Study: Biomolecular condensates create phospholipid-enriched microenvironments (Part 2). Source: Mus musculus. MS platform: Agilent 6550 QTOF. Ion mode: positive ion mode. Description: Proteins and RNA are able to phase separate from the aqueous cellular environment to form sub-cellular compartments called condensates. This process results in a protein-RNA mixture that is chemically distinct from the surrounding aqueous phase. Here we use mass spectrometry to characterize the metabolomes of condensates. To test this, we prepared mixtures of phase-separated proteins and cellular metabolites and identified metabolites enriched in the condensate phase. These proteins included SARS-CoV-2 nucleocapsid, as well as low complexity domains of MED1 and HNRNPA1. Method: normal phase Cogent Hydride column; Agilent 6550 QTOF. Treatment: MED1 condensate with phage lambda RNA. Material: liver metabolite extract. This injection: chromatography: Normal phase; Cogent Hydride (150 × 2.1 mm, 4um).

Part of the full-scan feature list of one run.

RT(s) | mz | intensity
400 | 668.1 | 2.5e5
400 | 1085.2 | 9.0e4
400 | 251.0 | 6.8e4
401 | 960.2 | 9.8e4
401 | 1210.3 | 6.1e4
403 | 835.2 | 1.4e5
419 | 476.3 | 3.9e4
421 | 143.1 | 1.8e5
452 | 921.2 | 2.1e5
452 | 317.1 | 8.6e4
452 | 901.2 | 7.7e4
452 | 609.1 | 6.3e4
471 | 526.3 | 4.3e4
474 | 247.1 | 1.2e5
477 | 233.1 | 7.8e4
480 | 188.1 | 3.9e4
483 | 900.2 | 7.6e4
483 | 351.2 | 4.8e4
483 | 454.3 | 3.7e4
484 | 189.1 | 3.6e5
493 | 166.1 | 3.3e5
493 | 120.1 | 1.1e5
499 | 182.1 | 1.7e5
500 | 187.1 | 2.3e5
503 | 574.1 | 1.7e5
504 | 371.1 | 1.8e5
504 | 59.1 | 5.5e4
509 | 176.1 | 3.2e5
509 | 190.1 | 2.0e5
509 | 130.1 | 6.4e4
510 | 284.1 | 9.7e4
510 | 102.1 | 5.5e4
511 | 194.1 | 1.3e5
511 | 350.1 | 4.8e4
512 | 666.1 | 7.5e4
515 | 150.1 | 2.1e5
515 | 321.1 | 8.5e4
516 | 133.0 | 3.7e4
517 | 132.1 | 1.4e6
518 | 131.1 | 1.1e5
521 | 331.1 | 4.9e5
521 | 235.1 | 2.9e5
522 | 315.1 | 4.8e5
522 | 854.6 | 4.6e4
527 | 274.1 | 1.1e5
528 | 371.3 | 4.1e4
529 | 132.1 | 1.2e6
529 | 86.1 | 3.2e5
529 | 178.1 | 1.5e5
530 | 832.6 | 4.4e5
530 | 834.6 | 3.8e5
530 | 830.6 | 1.5e5
530 | 162.1 | 1.1e5
530 | 910.6 | 6.8e4
530 | 912.6 | 6.2e4
530 | 252.1 | 3.7e4
533 | 810.6 | 6.5e5
533 | 888.6 | 9.5e4
534 | 806.6 | 2.6e6
534 | 884.5 | 3.4e5
535 | 804.6 | 1.8e5
538 | 782.6 | 2.4e6
538 | 780.6 | 6.6e5
538 | 860.5 | 3.6e5
539 | 812.6 | 1.0e5
539 | 858.5 | 9.9e4
539 | 343.3 | 7.7e4
539 | 778.5 | 5.2e4
540 | 309.1 | 2.8e5
542 | 862.6 | 1.8e5
543 | 784.6 | 1.1e6
543 | 786.6 | 9.9e5
543 | 864.6 | 1.6e5
545 | 560.1 | 9.9e4
545 | 772.6 | 3.9e4
546 | 264.1 | 5.7e5
546 | 234.1 | 8.1e4
546 | 834.5 | 6.5e4
546 | 131.0 | 4.6e4
547 | 756.6 | 4.6e5
547 | 190.1 | 9.0e4
548 | 758.6 | 4.3e6
548 | 836.5 | 6.2e5
548 | 130.1 | 3.9e4
549 | 148.1 | 8.5e4
550 | 280.1 | 1.3e5
550 | 262.1 | 6.3e4
552 | 732.6 | 2.3e5
552 | 730.5 | 1.0e5
552 | 810.5 | 5.0e4
552 | 282.1 | 4.4e4
553 | 180.1 | 5.2e4
554 | 134.0 | 2.7e5
554 | 734.6 | 2.4e5
554 | 88.0 | 8.3e4
554 | 812.5 | 5.1e4
555 | 205.1 | 5.1e4
557 | 118.1 | 1.7e6
557 | 348.1 | 1.4e5
557 | 231.1 | 8.1e4
557 | 368.1 | 5.4e4
558 | 72.1 | 2.8e5
558 | 131.1 | 8.0e4
559 | 359.0 | 5.9e4
560 | 355.0 | 1.5e5
560 | 357.0 | 8.1e4
561 | 251.1 | 1.1e5
561 | 378.1 | 4.3e4
563 | 321.1 | 1.3e5
564 | 220.1 | 4.2e5
565 | 470.1 | 7.4e5
565 | 114.1 | 3.1e5
565 | 310.1 | 1.8e5
565 | 292.1 | 5.0e4
566 | 349.0 | 5.6e5
566 | 641.1 | 4.4e4
567 | 351.0 | 2.3e5
567 | 354.1 | 1.2e5
567 | 697.0 | 6.3e4
567 | 699.0 | 5.3e4
570 | 306.1 | 3.8e4
571 | 224.1 | 4.5e4
572 | 371.1 | 1.9e5
573 | 89.1 | 5.9e4
574 | 366.1 | 4.3e4
574 | 177.1 | 4.2e4
575 | 317.1 | 4.0e4
576 | 102.1 | 9.1e4
576 | 159.1 | 5.1e4
577 | 120.1 | 5.6e5
577 | 74.1 | 4.8e4
581 | 385.1 | 2.4e5
582 | 307.1 | 2.3e7
582 | 174.1 | 1.8e5
583 | 309.1 | 7.4e5
583 | 346.1 | 6.7e4
584 | 203.1 | 1.0e5
584 | 261.1 | 1.0e5
584 | 201.1 | 4.7e4
585 | 291.1 | 2.2e5
585 | 365.2 | 4.3e4
587 | 329.1 | 9.7e5
587 | 345.1 | 5.9e5
587 | 615.2 | 1.3e5
588 | 308.1 | 5.3e6
588 | 310.1 | 2.4e5
589 | 310.1 | 8.3e4
589 | 386.1 | 3.8e4
591 | 263.1 | 1.3e5
593 | 210.1 | 1.0e5
596 | 148.1 | 1.5e6
596 | 331.1 | 2.6e5
596 | 315.1 | 2.5e5
596 | 130.1 | 2.3e5
596 | 132.1 | 2.0e5
596 | 205.1 | 1.9e5
596 | 84.0 | 9.4e4
596 | 102.1 | 5.1e4
597 | 293.1 | 8.3e6
597 | 290.3 | 1.8e5
597 | 295.1 | 1.6e5
597 | 118.1 | 6.2e4
599 | 249.1 | 4.1e5
599 | 176.1 | 4.7e4
599 | 306.1 | 4.2e4
601 | 330.1 | 2.7e5
602 | 314.1 | 3.7e5
603 | 370.1 | 1.3e5
604 | 292.1 | 2.1e7
604 | 159.1 | 1.1e5
604 | 246.1 | 1.0e5
604 | 186.1 | 9.2e4
605 | 188.1 | 2.5e5
606 | 349.1 | 3.8e5
607 | 703.6 | 2.7e5
607 | 350.1 | 5.8e4
608 | 234.1 | 1.7e5
608 | 636.1 | 1.0e5
609 | 217.1 | 4.0e5
609 | 44.0 | 1.4e5
609 | 345.1 | 4.3e4
610 | 90.1 | 4.2e5
610 | 637.1 | 1.3e5
610 | 346.0 | 2.1e5
612 | 638.1 | 1.6e5
614 | 443.2 | 5.6e4
615 | 371.1 | 1.2e5
616 | 143.1 | 8.4e4
617 | 127.1 | 2.8e5
617 | 233.1 | 6.4e4
618 | 568.3 | 2.4e5
619 | 247.1 | 1.3e5
622 | 607.2 | 5.4e5
622 | 315.1 | 2.2e5
622 | 899.2 | 6.3e4
628 | 147.1 | 4.3e5
628 | 130.0 | 1.9e5
629 | 385.1 | 3.7e4
631 | 664.1 | 3.7e5
631 | 189.1 | 2.4e5
631 | 332.5 | 6.5e4
632 | 520.3 | 7.8e5
632 | 187.1 | 9.3e4
633 | 598.3 | 1.0e5
633 | 454.4 | 7.4e4
633 | 159.1 | 3.9e4
633 | 360.4 | 3.8e4
634 | 568.3 | 1.2e6
634 | 646.3 | 1.5e5
634 | 448.3 | 9.9e4
634 | 498.3 | 4.1e4
634 | 162.1 | 3.7e4
635 | 574.3 | 1.3e5
635 | 452.4 | 5.6e4
635 | 217.1 | 5.1e4
637 | 622.3 | 1.8e5
637 | 118.1 | 4.2e4
638 | 544.3 | 1.5e6
638 | 602.3 | 2.9e5
638 | 235.1 | 1.5e5
639 | 426.4 | 5.1e5
639 | 180.1 | 5.4e4
640 | 524.4 | 3.1e6
640 | 600.3 | 6.8e4
640 | 198.1 | 3.8e4
642 | 522.4 | 1.4e6
642 | 424.3 | 1.9e5
642 | 542.3 | 1.7e5
643 | 230.1 | 2.5e5
643 | 234.1 | 2.0e5
643 | 510.4 | 7.9e4
644 | 400.3 | 1.7e5
646 | 520.3 | 1.3e6
646 | 398.3 | 6.0e4
649 | 496.3 | 2.8e6
651 | 624.1 | 4.5e4
651 | 916.2 | 4.1e4
652 | 116.1 | 6.7e4
654 | 494.3 | 4.4e4
656 | 242.3 | 4.3e4
657 | 274.3 | 8.5e4
658 | 293.1 | 2.4e7
658 | 160.1 | 4.3e5
666 | 623.1 | 3.2e5
666 | 915.2 | 1.6e5
667 | 331.1 | 1.3e5
667 | 857.2 | 8.1e4
668 | 235.1 | 8.4e6
670 | 217.1 | 6.2e4
670 | 130.2 | 3.9e4
671 | 185.2 | 7.0e4
673 | 132.1 | 1.2e6
676 | 348.1 | 5.5e5
676 | 139.1 | 1.1e5
677 | 189.1 | 2.2e5
677 | 233.1 | 5.7e4
677 | 141.1 | 3.7e4
679 | 235.2 | 5.8e5
679 | 104.1 | 2.4e5
679 | 254.2 | 6.6e4
680 | 307.1 | 2.5e6
680 | 171.1 | 6.7e4
683 | 143.1 | 7.2e4
684 | 249.1 | 1.3e6
684 | 125.1 | 6.0e4
685 | 240.2 | 7.8e4
686 | 187.1 | 5.7e6
689 | 210.1 | 3.3e5
689 | 125.1 | 1.5e5
690 | 122.1 | 2.5e5
690 | 157.1 | 6.2e4
690 | 201.1 | 6.1e4
690 | 127.1 | 5.9e4
691 | 226.2 | 3.3e5
691 | 60.1 | 6.0e4
692 | 613.2 | 5.8e5
692 | 352.1 | 1.6e5
692 | 239.2 | 7.5e4
695 | 143.1 | 4.0e5
695 | 138.1 | 1.9e5
695 | 288.2 | 1.5e5
696 | 111.1 | 2.1e5
696 | 212.2 | 1.5e5
697 | 124.1 | 6.1e5
698 | 235.2 | 1.8e5
698 | 428.0 | 6.8e4
698 | 260.2 | 3.9e4
699 | 102.1 | 2.4e5
699 | 190.2 | 1.5e5
699 | 97.1 | 7.9e4
699 | 216.1 | 4.4e4
701 | 139.1 | 5.2e4
703 | 177.1 | 7.1e4
704 | 118.1 | 1.4e7
704 | 176.1 | 2.1e6
704 | 315.1 | 4.4e5
704 | 122.1 | 1.2e5
705 | 629.2 | 4.8e4
705 | 225.1 | 4.7e4
706 | 198.2 | 4.3e4
707 | 351.2 | 1.5e6
708 | 187.1 | 2.6e5
713 | 337.9 | 4.7e4
714 | 191.1 | 1.7e5
715 | 367.1 | 2.9e5
717 | 59.1 | 2.9e5
717 | 365.2 | 1.1e5
718 | 115.1 | 3.9e4
719 | 277.1 | 5.1e4
721 | 205.1 | 9.1e4
723 | 158.1 | 3.7e5
725 | 144.1 | 1.0e6
725 | 202.2 | 1.0e5
725 | 156.1 | 8.2e4
726 | 138.1 | 1.2e5
727 | 260.2 | 4.9e5
735 | 191.1 | 2.8e5
735 | 143.1 | 5.8e4
753 | 173.1 | 1.2e5
754 | 177.1 | 1.6e6
754 | 246.2 | 1.7e5
758 | 247.2 | 1.2e5
761 | 205.1 | 2.1e5
766 | 186.1 | 1.5e5
773 | 248.1 | 6.2e4
787 | 232.2 | 2.0e6
787 | 129.1 | 1.1e6
788 | 276.2 | 4.8e4
807 | 489.1 | 4.8e4
813 | 309.1 | 6.9e4
819 | 224.1 | 5.4e5
824 | 306.2 | 8.6e4
827 | 261.1 | 2.4e5
827 | 262.1 | 5.9e4
829 | 218.1 | 4.4e5
831 | 194.1 | 5.4e4
832 | 290.2 | 4.6e4
833 | 276.1 | 1.2e5
837 | 276.2 | 3.7e4
849 | 249.1 | 4.2e4
857 | 385.1 | 3.8e4
859 | 248.1 | 4.5e5
862 | 371.1 | 1.5e5
870 | 204.1 | 3.5e6
879 | 141.1 | 1.2e5
884 | 189.1 | 4.9e5
884 | 247.1 | 1.2e5
888 | 131.1 | 6.7e4
891 | 190.1 | 4.5e4
908 | 162.1 | 5.1e6
915 | 147.1 | 7.9e4
920 | 258.1 | 2.6e6
920 | 336.1 | 3.2e5
920 | 362.1 | 7.2e4
970 | 307.1 | 6.2e6
979 | 308.1 | 7.1e5
982 | 309.1 | 1.3e5
1009 | 235.1 | 4.8e5
1011 | 236.1 | 4.7e4
1035 | 294.1 | 3.4e6
1041 | 295.1 | 5.5e5
1045 | 296.1 | 5.7e4
1054 | 160.1 | 2.9e5
1054 | 132.1 | 1.2e5
1054 | 930.2 | 4.9e4
1064 | 638.1 | 5.9e4
1067 | 346.0 | 2.7e5
1093 | 146.1 | 6.0e4
1101 | 133.1 | 9.4e4
1106 | 147.1 | 1.4e5
1143 | 367.1 | 1.7e5
1155 | 337.1 | 4.0e4
1156 | 329.1 | 1.1e6
1159 | 160.1 | 3.2e5
1159 | 314.1 | 1.9e5
1166 | 315.1 | 8.8e6
1181 | 184.1 | 1.0e5
1236 | 317.1 | 7.7e4
1255 | 315.1 | 2.8e6
1259 | 317.1 | 5.4e4
1263 | 317.1 | 5.0e4
1264 | 315.1 | 2.4e6
1279 | 317.1 | 4.0e4
1282 | 317.1 | 3.8e4
1292 | 309.1 | 9.1e4
1300 | 309.1 | 9.0e4
1318 | 353.2 | 4.8e4
1332 | 59.1 | 3.2e5
1333 | 351.2 | 1.9e6
1340 | 329.1 | 1.6e5
1384 | 513.9 | 4.0e4
1410 | 294.1 | 4.7e5
1410 | 328.0 | 7.3e4
1410 | 313.0 | 5.9e4
1413 | 314.0 | 2.5e5
1413 | 350.2 | 5.5e4
1415 | 365.2 | 5.2e5
1421 | 315.0 | 4.8e4
1422 | 366.2 | 8.2e4
1431 | 321.1 | 4.0e4
